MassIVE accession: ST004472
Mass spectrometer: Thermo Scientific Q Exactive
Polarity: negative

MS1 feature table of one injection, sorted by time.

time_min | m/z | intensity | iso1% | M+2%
3.53 | 157.053 | 1.6e5 | - | -
3.54 | 95.980 | 2.2e5 | - | -
3.54 | 361.064 | 7.8e4 | - | -
3.54 | 158.038 | 7.5e4 | - | -
3.55 | 159.000 | 9.1e4 | - | -
3.56 | 131.069 | 1.7e5 | - | -
3.56 | 156.045 | 9.7e4 | - | -
3.56 | 120.045 | 7.2e4 | - | -
3.56 | 309.170 | 6.1e4 | 13 | -
3.57 | 220.178 | 3.9e4 | - | -
3.58 | 132.045 | 1.8e5 | - | -
3.58 | 144.020 | 4.1e4 | - | -
3.59 | 169.077 | 8.9e4 | - | -
3.59 | 269.248 | 7.4e4 | 23 | -
3.60 | 447.134 | 1.7e5 | 24 | -
3.60 | 116.050 | 5.9e4 | - | -
3.60 | 221.082 | 5.9e4 | - | -
3.60 | 131.037 | 5.0e4 | - | -
3.61 | 257.239 | 1.7e5 | - | -
3.61 | 130.931 | 4.2e4 | - | -
3.61 | 177.075 | 4.0e4 | - | -
3.62 | 159.058 | 3.0e5 | - | -
3.62 | 159.128 | 1.0e5 | - | -
3.63 | 160.067 | 4.1e5 | - | -
3.63 | 218.082 | 8.2e4 | - | -
3.64 | 143.990 | 2.2e5 | - | -
3.64 | 315.254 | 5.7e4 | - | -
3.64 | 351.221 | 4.0e4 | - | -
3.65 | 176.071 | 3.2e5 | - | -
3.65 | 145.042 | 5.9e4 | - | -
3.65 | 225.139 | 5.4e4 | - | -
3.66 | 130.059 | 2.6e5 | - | -
3.66 | 414.301 | 1.4e5 | 29 | -
3.66 | 248.997 | 9.9e4 | - | -
3.66 | 129.103 | 5.2e4 | - | -
3.66 | 165.038 | 4.1e4 | - | -
3.67 | 144.101 | 2.0e5 | 8 | -
3.67 | 255.363 | 1.3e5 | 18 | -
3.67 | 257.924 | 4.4e4 | - | -
3.69 | 146.061 | 1.4e5 | - | -
